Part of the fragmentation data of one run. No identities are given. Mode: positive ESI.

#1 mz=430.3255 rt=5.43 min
above 70% of base peak: m/z 430.3242
30-70%: m/z 168.1007 180.0994
10-30%: m/z 107.0836 126.0525 126.0913 128.0694 130.0837 136.0559 137.0256 166.0860 175.1143 273.2209 286.1441 299.0820 299.1400 327.1200 336.0700

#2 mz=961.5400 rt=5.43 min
above 70% of base peak: m/z 445.2532 481.2744
30-70%: m/z 180.0986 315.2253 357.2428 369.2015 375.2496 387.2066 403.2489 427.2442 446.2553
10-30%: m/z 293.1831 327.1923 385.2317 409.2278 463.2671 474.2544 595.3488

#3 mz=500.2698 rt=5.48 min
above 70% of base peak: m/z 180.0985
30-70%: m/z 168.1004 194.0772 206.1149 331.1014 375.1868 376.1312
10-30%: m/z 126.0923 137.0525 148.0764 166.0815 181.1019 208.0941 227.1136 258.1117 329.0901 339.1656 345.1420

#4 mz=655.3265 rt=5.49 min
above 70% of base peak: m/z 180.0992
10-30%: m/z 181.1026 293.1812 347.1560
below 10%: m/z 126.0887 136.0745 155.0674 159.0922 166.0824 168.0689 229.1492 297.1811 305.1842 321.1738 345.1685 348.1558 635.3119 653.2870

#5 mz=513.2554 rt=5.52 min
above 70% of base peak: m/z 388.1714
30-70%: m/z 180.0992 375.1861 389.1730
10-30%: m/z 126.0892 166.0842 168.0982 174.0527 206.1141 305.1880 513.2548
below 10%: m/z 130.0621 150.0895 185.1272 202.0461 214.1237 220.0582 510.2661

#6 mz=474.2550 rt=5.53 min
above 70% of base peak: m/z 180.0996
10-30%: m/z 168.1003 181.1028
below 10%: m/z 107.0449 108.0800 124.0761 143.0838 150.0888 169.1025 181.0466 275.1804 294.1813 303.1660 305.1799 347.1557 348.1580

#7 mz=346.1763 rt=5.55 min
above 70% of base peak: m/z 246.1243
30-70%: m/z 346.1765
10-30%: m/z 247.1286
below 10%: m/z 107.0457 108.0817 134.0954 138.0873 141.0744 166.0831 169.1019 180.0983 192.0288 207.0795 211.1443 214.1014 224.1062 232.0914 248.1243

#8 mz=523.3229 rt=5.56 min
above 70% of base peak: m/z 273.1562 398.2393
30-70%: m/z 180.1000 523.3228
10-30%: m/z 107.0491 166.0822 168.1009 169.0999 181.1043 215.1379 236.1054 272.1455 274.1603 294.1095 399.2416 400.1549 401.1833
below 10%: m/z 190.1004

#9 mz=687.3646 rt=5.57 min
above 70% of base peak: m/z 180.0985 687.3661
30-70%: m/z 120.0796 173.1246 437.2058 473.2685 562.2813 563.2825
10-30%: m/z 108.0790 166.0815 181.1019 215.1358 217.1296 245.1259 263.1001 263.1365 293.1876 500.2752

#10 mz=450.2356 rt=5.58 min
above 70% of base peak: m/z 325.1520
10-30%: m/z 326.1553 430.3288
below 10%: m/z 126.0890 128.0699 180.1015 250.1072 251.1154 265.1285 310.1284 327.1331 431.3308 450.2341

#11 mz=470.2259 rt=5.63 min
above 70% of base peak: m/z 345.1422
10-30%: m/z 180.1004 346.1452
below 10%: m/z 166.0485 284.1265 309.1198 317.1504 327.1319 347.1490

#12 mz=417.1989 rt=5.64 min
above 70% of base peak: m/z 292.1163
30-70%: m/z 180.1003 232.0948
10-30%: m/z 220.0937 233.1008 293.1212 295.1432
below 10%: m/z 126.0899 134.0932 166.0840 168.1020 171.1099 181.1046 218.0797 221.1037 250.1064 265.1212 417.1959

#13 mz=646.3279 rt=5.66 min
above 70% of base peak: m/z 180.0995
30-70%: m/z 168.0991 197.1282 219.1459 247.1438 248.1445 360.2220
10-30%: m/z 120.0780 242.1462 243.1302 294.0945 295.1371 303.1714 305.1874 329.1485 397.1738 520.2664 643.3247

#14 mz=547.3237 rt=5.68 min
above 70% of base peak: m/z 180.0999
30-70%: m/z 422.2394 547.3309
10-30%: m/z 181.1039 225.1280 297.1579 298.1634 403.1547 419.1835 423.2480 545.2780 545.3177
below 10%: m/z 206.0788 272.1502 359.1599 375.1553 387.0710 406.2136

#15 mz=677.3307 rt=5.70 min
above 70% of base peak: m/z 213.1581
30-70%: m/z 180.1000 185.1626 199.1787 326.2401
10-30%: m/z 126.0896 166.0866 182.1171 227.1712 291.1638 298.2099 307.1988 327.2417 329.1786 345.1384 397.2750 411.3318 439.3240

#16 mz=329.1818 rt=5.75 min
above 70% of base peak: m/z 329.1815
10-30%: m/z 136.0399 148.0726 238.0712
below 10%: m/z 121.9270 122.0938 166.0532 166.0905 179.0514 182.1170 204.0984 205.0997 220.0599 224.0533 224.1013 238.1451 255.1529 320.1439

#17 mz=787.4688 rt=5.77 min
above 70% of base peak: m/z 182.1153 307.1992
10-30%: m/z 180.0999 247.1798 308.2011
below 10%: m/z 122.0965 126.0915 164.1056 168.1004 181.1046 183.1205 229.1513 248.1796 289.1890 293.1789 470.1908 480.2498 484.1651

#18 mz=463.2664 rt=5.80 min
above 70% of base peak: m/z 133.0665 180.1002
30-70%: m/z 137.0577 152.0683 161.0590 168.1008 213.1561 253.1990 444.2820 461.2016 461.2623
10-30%: m/z 166.0807 182.1110 203.1005 255.1025 259.1095 298.1274 305.1743

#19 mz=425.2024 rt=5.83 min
above 70% of base peak: m/z 180.0998 425.1987
30-70%: m/z 126.0929 166.0855 168.0995 181.0995 282.1053 301.1904
10-30%: m/z 108.0810 127.0506 136.0732 148.1102 272.1554 300.1788 301.1545 387.2158 407.1855 423.2593

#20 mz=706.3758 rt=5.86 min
above 70% of base peak: m/z 180.1009 706.3807
30-70%: m/z 168.1001 293.1835 581.2921
10-30%: m/z 169.1041 181.0467 257.1247 294.1841 301.1454 303.1645 307.1951 329.1784 547.2889 582.2971 583.3107 704.3032 704.3502

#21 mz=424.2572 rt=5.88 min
above 70% of base peak: m/z 300.1810
30-70%: m/z 301.1877
10-30%: m/z 180.1018 285.1577 299.1725
below 10%: m/z 126.0893 168.0983 171.1118 207.0926 225.1375 241.1696 257.1586 258.0807 286.2146 302.1907 345.1700 408.2743 424.2552

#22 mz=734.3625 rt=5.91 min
above 70% of base peak: m/z 471.2111
30-70%: m/z 180.1008 734.3624
10-30%: m/z 166.0873 293.1848 329.1815 424.2574 425.2025 472.2146 596.2950 597.2946
below 10%: m/z 168.1008 299.1333 426.2523 430.2448 440.1596 442.1816 731.2875

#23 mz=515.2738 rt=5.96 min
above 70% of base peak: m/z 168.1010
30-70%: m/z 223.0952 293.1837
10-30%: m/z 108.0794 150.0903 161.0551 163.0737 169.1031 177.0882 180.1015 205.0849 224.0934 275.1726 294.1865
below 10%: m/z 126.0873 166.0818 178.0883 278.1160

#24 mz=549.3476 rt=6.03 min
above 70% of base peak: m/z 299.1767 300.1852
30-70%: m/z 301.1866 425.2667 549.3454
10-30%: m/z 424.2592 426.2701
below 10%: m/z 227.1537 285.1588 300.7509 302.1886

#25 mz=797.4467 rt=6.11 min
above 70% of base peak: m/z 293.1853 399.2273
30-70%: m/z 168.1015
10-30%: m/z 274.1428 275.1747 294.1877 400.2293
below 10%: m/z 107.0492 150.0905 169.1045 180.1017 276.1754 295.1906 401.2322

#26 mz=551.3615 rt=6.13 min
above 70% of base peak: m/z 426.2772
30-70%: m/z 301.1920 427.2787 551.3613
10-30%: m/z 300.1826 302.1940
below 10%: m/z 126.0911 166.0854 180.1013 299.1742 425.2666 428.2805 549.3425

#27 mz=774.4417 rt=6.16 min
above 70% of base peak: m/z 357.1793 774.4416
30-70%: m/z 180.1012 649.3583 650.3629
10-30%: m/z 345.1781 358.1859 482.2631
below 10%: m/z 155.0680 168.1028 181.1026 296.1272 303.1721 305.1823 411.2240 470.2648 483.2662 651.3681

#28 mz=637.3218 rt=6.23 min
above 70% of base peak: m/z 180.1011
30-70%: m/z 347.1607
10-30%: m/z 168.1018 181.1038 303.1677 343.1633 344.1697 450.1892 469.2528
below 10%: m/z 148.0762 168.0656 285.1040 304.1747 345.1513 345.1790 512.2370 593.2765 619.2342

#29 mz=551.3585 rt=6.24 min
above 70% of base peak: m/z 300.1824
30-70%: m/z 299.1750 301.1888 426.2750 551.3583
10-30%: m/z 302.1922 424.2579 425.2647 427.2772 549.3444
below 10%: m/z 126.0911 136.1119 166.0849 180.1017 227.1547 303.1964 428.2781

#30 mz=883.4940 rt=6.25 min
above 70% of base peak: m/z 589.3021 591.3145 883.4924
30-70%: m/z 180.1026 464.2195 545.3433 590.3056 881.4810
10-30%: m/z 155.0691 168.1006 343.1640 421.2301 466.2308 468.2479 592.3153 593.3332 651.3087 760.4239

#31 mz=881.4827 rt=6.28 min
above 70% of base peak: m/z 591.3178 881.4808
30-70%: m/z 180.1008 343.1670 464.2163 466.2319 468.2447 589.3030 592.3203 593.3323 758.4147 760.4274
10-30%: m/z 305.1835 421.2354 545.3510 590.3057 594.3376 759.4249

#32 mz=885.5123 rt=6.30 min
above 70% of base peak: m/z 885.5130
30-70%: m/z 343.1656 468.2506 591.3170 593.3323 760.4276 883.4961
10-30%: m/z 180.1013 305.1838 344.1682 456.2487 466.2327 469.2532 592.3243 594.3339 758.4091 761.4300
below 10%: m/z 635.3364

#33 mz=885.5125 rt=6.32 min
above 70% of base peak: m/z 885.5113
30-70%: m/z 343.1649 468.2521 760.4323
10-30%: m/z 180.1009 344.1664 466.2314 591.3139 592.3253 593.3372 594.3393 633.3255 758.4105 761.4338 883.4918
below 10%: m/z 469.2542 634.3358 759.4261

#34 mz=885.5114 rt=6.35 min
above 70% of base peak: m/z 885.5118
30-70%: m/z 468.2501 593.3334
10-30%: m/z 180.1012 343.1667 469.2522 581.3334 594.3371 760.4253 761.4328 883.4919
below 10%: m/z 344.1667 456.2510 466.2376 591.3210 592.3237 595.3418 762.4277

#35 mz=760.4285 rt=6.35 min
above 70% of base peak: m/z 343.1656
30-70%: m/z 468.2500 760.4300
10-30%: m/z 344.1677 469.2519
below 10%: m/z 180.1015 345.1724 456.2486 470.2513 472.2538 635.3376

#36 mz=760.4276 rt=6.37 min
above 70% of base peak: m/z 343.1654
10-30%: m/z 180.1018 344.1676 468.2495 760.4294
below 10%: m/z 182.0911 345.1709 456.2484 460.2582 469.2520 472.2569

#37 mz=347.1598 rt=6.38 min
above 70% of base peak: m/z 300.1948
30-70%: m/z 301.1963
10-30%: m/z 180.1002 181.1022 204.1039 218.1154 230.1167 240.1356 254.1894 257.1408 258.1470 282.1819
below 10%: m/z 125.0955 148.0780 206.1170 217.1109 272.1973 284.1970

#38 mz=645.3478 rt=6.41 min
above 70% of base peak: m/z 180.1009
30-70%: m/z 375.1361 500.2198
10-30%: m/z 126.0909 168.1013 181.1051 210.0561 275.1743 335.1434 501.2220 643.3265
below 10%: m/z 150.0907 166.0800 210.1108 293.1850 303.1675 305.1837 502.2315

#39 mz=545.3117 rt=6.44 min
above 70% of base peak: m/z 545.3100
30-70%: m/z 420.2255
10-30%: m/z 168.0996 180.1019 253.1328 303.1673 404.1931 419.2153 421.2335 422.2391 543.3299
below 10%: m/z 126.0909 254.1326 299.1733 300.1793 360.2089 405.2023 423.2296

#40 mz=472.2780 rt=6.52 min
above 70% of base peak: m/z 180.1002
10-30%: m/z 181.1037 263.0786
below 10%: m/z 107.0850 119.0836 126.0892 133.1021 138.0906 147.1137 163.1116 173.1318 187.1470 231.1348 264.0813 281.0897 291.0731 309.0824 393.2226

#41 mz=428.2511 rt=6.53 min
above 70% of base peak: m/z 136.1115
10-30%: m/z 259.1781 303.1675
below 10%: m/z 124.0755 135.1049 137.1143 150.0532 161.1318 168.1010 180.0983 208.0587 211.1121 260.1800 261.1853 273.2181 285.1570 304.1715 305.1755

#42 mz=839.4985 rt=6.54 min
above 70% of base peak: m/z 547.3240
30-70%: m/z 422.2404 548.3250 839.5005
10-30%: m/z 180.0996 194.1163 298.1642 299.1671 423.2462 521.3068 590.3373 591.3423 714.4150 715.4220
below 10%: m/z 293.1832 297.1579 549.3271 716.4370

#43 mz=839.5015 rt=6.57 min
above 70% of base peak: m/z 547.3224 839.5002
30-70%: m/z 180.1001 194.1168 298.1652 422.2426 423.2449 545.3113 548.3242 714.4197
10-30%: m/z 155.0681 166.0854 181.1013 420.2272 546.3114 590.3497 595.3542 837.4902

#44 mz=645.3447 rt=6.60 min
above 70% of base peak: m/z 180.1007
10-30%: m/z 181.1047 305.1828
below 10%: m/z 108.0821 148.0766 148.1102 166.0843 168.1015 280.1098 293.1903 303.1689 308.1078 323.1821 341.1650 510.2205 607.2977 609.3194 645.3455

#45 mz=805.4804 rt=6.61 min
above 70% of base peak: m/z 180.1010 513.3033
30-70%: m/z 209.1270 305.1838
10-30%: m/z 148.1109 181.1031 306.1858 388.2206 501.3052 514.3075
below 10%: m/z 149.1142 165.1359 192.0994 210.1300 293.1852 389.2215 502.3063 515.3083

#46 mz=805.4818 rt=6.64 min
above 70% of base peak: m/z 180.1009 513.3030
30-70%: m/z 305.1839
10-30%: m/z 148.1107 165.1372 181.1048 209.1259 293.1820 388.2194 514.3065
below 10%: m/z 166.0842 210.1288 306.1859 343.2043 501.3030 502.2953 515.3117 617.3293

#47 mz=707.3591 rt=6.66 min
above 70% of base peak: m/z 707.3586
10-30%: m/z 180.1005 290.1020 439.1825 457.1961 564.2675 582.2771 583.2842 595.3454
below 10%: m/z 126.0890 168.0998 343.1658 397.1770 522.2526 565.2742 580.2602 689.3502 705.3677

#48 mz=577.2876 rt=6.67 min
above 70% of base peak: m/z 180.0995
30-70%: m/z 126.0922 136.0361 168.1030 192.1020 210.1138 333.1037 361.1071 370.1584 474.1887 575.3341
10-30%: m/z 150.0878 243.0612 284.1237 293.1797 452.2974 492.1996 557.2974

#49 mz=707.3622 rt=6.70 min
above 70% of base peak: m/z 707.3598
30-70%: m/z 180.0994 582.2775
10-30%: m/z 136.0753 290.0976 293.1825 305.1837 368.1820 382.1578 397.1791 439.1844 457.1892 470.2575 522.2528 564.2682 580.2640 583.2811 595.3403

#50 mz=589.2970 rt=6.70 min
above 70% of base peak: m/z 180.0997
30-70%: m/z 166.0840 168.1003 301.1476 464.1302 466.1388 466.2357
10-30%: m/z 110.0687 165.0172 181.1032 237.1454 241.1301 293.1832 299.0530 299.1443 299.1686 301.0653 343.1627

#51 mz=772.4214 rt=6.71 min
above 70% of base peak: m/z 772.4233
30-70%: m/z 180.1005
10-30%: m/z 166.0881 168.1003 181.1036 293.1821 296.1357 305.1851 357.1796 478.2290 578.2827 647.3433 648.3395
below 10%: m/z 136.0780 355.1475 431.2204 479.2318 480.2401

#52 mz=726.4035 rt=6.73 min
above 70% of base peak: m/z 309.1431
30-70%: m/z 180.1005
10-30%: m/z 310.1449 434.2272
below 10%: m/z 136.1106 181.1041 231.1411 275.1671 293.1872 305.1929 311.1492 312.1442 420.2230 422.2292 432.2387 435.2293 599.2889 724.4159

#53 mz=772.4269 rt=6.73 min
above 70% of base peak: m/z 772.4214
30-70%: m/z 180.1008 478.2315 647.3436
10-30%: m/z 109.0267 155.0689 168.1013 206.0776 293.1803 357.1804 358.1806 479.2285 480.2545 482.2650 578.2781 646.2650 648.3391 649.3612

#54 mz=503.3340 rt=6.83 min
above 70% of base peak: m/z 255.1829
10-30%: m/z 256.1862 378.2512
below 10%: m/z 111.0769 135.1139 145.0430 168.1039 171.1148 180.1018 187.1420 191.1048 239.1542 249.1370 269.1580 273.2154 379.2570 380.2638 503.3279

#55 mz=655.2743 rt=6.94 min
above 70% of base peak: m/z 655.2737
below 10%: m/z 126.0889 129.1039 168.0998 180.1021 186.0557 218.1154 236.1236 248.1284 303.1699 305.1908 317.1834 347.1659 409.1953 507.1610 523.2195 596.2595 597.2586

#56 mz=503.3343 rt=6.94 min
above 70% of base peak: m/z 255.1829
10-30%: m/z 256.1881 503.3409
below 10%: m/z 107.0838 133.1002 145.1001 149.0912 163.1088 168.1000 173.1329 175.1144 180.0996 201.1591 233.1506 378.2523 379.2615 380.2682 485.2794

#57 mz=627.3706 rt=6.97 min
above 70% of base peak: m/z 192.1009 210.1113
30-70%: m/z 180.0994 335.1928
10-30%: m/z 150.0900 168.1014 193.1023 211.1148 336.1958
below 10%: m/z 126.0894 135.0474 136.0752 145.0957 181.1063 210.0555 306.1926 328.1538 482.2260

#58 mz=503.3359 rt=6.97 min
above 70% of base peak: m/z 255.1847 256.1899
10-30%: m/z 180.1041 241.1684 257.1935 297.1238 380.2655 381.2725 503.3300
below 10%: m/z 126.0898 134.1029 145.1038 168.0999 211.1431 213.1610 339.1732 343.1575 376.2042

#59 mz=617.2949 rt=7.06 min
above 70% of base peak: m/z 148.0752
30-70%: m/z 166.0855
10-30%: m/z 149.0782 273.1563 283.1427 291.1697 301.1533
below 10%: m/z 150.0908 167.0875 168.1007 180.0997 241.1316 274.1608 284.1455 293.1792 299.1403 302.1573 492.2106

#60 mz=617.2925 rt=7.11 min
above 70% of base peak: m/z 148.0741
30-70%: m/z 166.0855 180.1001 202.0834 301.1510 615.1779
10-30%: m/z 149.0774 150.0878 168.0985 174.0993 228.1364 265.1369 273.1577 285.1559 325.1509 347.2220 464.2137 589.3056

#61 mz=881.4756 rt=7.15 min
above 70% of base peak: m/z 464.2149
30-70%: m/z 589.2993 590.2994 881.4721
10-30%: m/z 180.0988 465.2188
below 10%: m/z 155.0762 173.1356 194.1188 206.0915 297.1205 301.1480 422.2409 466.2206 561.2499 561.2870 591.3152 756.4050

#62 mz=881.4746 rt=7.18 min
above 70% of base peak: m/z 464.2142
30-70%: m/z 465.2217 589.3010 590.3024 881.4778
10-30%: m/z 180.0997
below 10%: m/z 144.0847 155.0701 160.0773 220.1075 464.2957 466.2234 474.2368 561.2548 591.3042 592.2943 593.3367 879.4753

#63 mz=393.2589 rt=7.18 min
above 70% of base peak: m/z 393.2583
30-70%: m/z 373.2675
10-30%: m/z 107.0868 109.1069 138.0918 145.1005 149.1347 155.0717 187.1065 253.1514 263.1415 265.1326 309.2493 327.1932 333.2336 348.1757 355.2630 391.2323

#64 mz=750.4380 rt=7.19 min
above 70% of base peak: m/z 180.1001
10-30%: m/z 163.0855 166.0862 181.1022 305.1846 455.2617 458.2650
below 10%: m/z 126.0868 129.1029 151.0839 155.0732 168.1016 194.1145 331.1587 365.1154 456.2633 459.2740 470.2643

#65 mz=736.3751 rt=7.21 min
above 70% of base peak: m/z 180.1006 194.1136 206.0790 556.3006
30-70%: m/z 136.0778 168.0978 210.1467 264.1190 293.1823 320.1175 323.1569 557.1657 557.2996 662.3379
10-30%: m/z 126.0885 166.0881 247.0918 305.1872

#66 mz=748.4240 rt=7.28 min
above 70% of base peak: m/z 180.1004
30-70%: m/z 456.2473
10-30%: m/z 181.1056 305.1830 331.1620 457.2465
below 10%: m/z 120.0832 152.0685 163.0865 164.0697 194.1173 293.1811 306.1893 319.1997 330.1832 332.1664 455.2641 458.2522

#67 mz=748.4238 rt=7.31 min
above 70% of base peak: m/z 180.1006
30-70%: m/z 331.1628 456.2458
10-30%: m/z 181.1035 305.1827 457.2510
below 10%: m/z 126.0908 152.0701 293.1845 303.1667 332.1657 455.2654 458.2522

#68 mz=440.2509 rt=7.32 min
above 70% of base peak: m/z 287.1729 315.1661
30-70%: m/z 136.1106 269.1603
10-30%: m/z 152.0701 159.1172 180.0997 185.1374 194.0807 227.1544 270.1670 288.1788 316.1696
below 10%: m/z 134.0578 143.0820 153.0744 166.0870 183.1164

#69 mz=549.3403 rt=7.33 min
above 70% of base peak: m/z 180.1003
30-70%: m/z 257.1628
10-30%: m/z 134.0956 181.1040
below 10%: m/z 124.0758 132.0792 135.1002 150.0897 245.1598 258.1657 299.1726 300.1826 305.1823 424.2513 425.2581 547.3607

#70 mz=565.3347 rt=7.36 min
above 70% of base peak: m/z 180.1008
30-70%: m/z 273.1547 291.1696
10-30%: m/z 136.1109 150.0894 168.1012 181.1050 261.1595 442.2309
below 10%: m/z 166.0815 255.1500 259.1785 269.1910 275.1712 293.1814 421.2299 440.2520 563.3483

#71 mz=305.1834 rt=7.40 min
above 70% of base peak: m/z 180.0989
30-70%: m/z 105.0718 120.0816 147.1136
10-30%: m/z 107.0771 111.0824 122.0955 124.0712 137.1364 138.1051 143.0841 161.1238 166.0815 171.1124 173.1300 181.0625 181.1060 183.0876

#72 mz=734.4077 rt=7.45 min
above 70% of base peak: m/z 180.0998
30-70%: m/z 317.1486 442.2335
10-30%: m/z 181.1038 318.1504 443.2317 444.2386 662.3458 734.4149
below 10%: m/z 148.0797 166.0858 181.0520 273.1593 305.1832 306.1865 417.2031 422.2528 556.3230

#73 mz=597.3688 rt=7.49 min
above 70% of base peak: m/z 180.1051
30-70%: m/z 181.1046
10-30%: m/z 305.1859
below 10%: m/z 120.0805 126.0911 138.0907 182.1060 303.1676 306.1877

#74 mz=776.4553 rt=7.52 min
above 70% of base peak: m/z 180.1006 484.2790
10-30%: m/z 181.1038 305.1845 359.1951 485.2810
below 10%: m/z 303.1675 306.1888 360.1977 486.2835

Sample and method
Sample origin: Homo sapiens
Acquired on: maXis
Study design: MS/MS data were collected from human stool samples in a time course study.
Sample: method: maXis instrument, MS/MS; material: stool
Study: Human Stool Study from Human Stool
Repository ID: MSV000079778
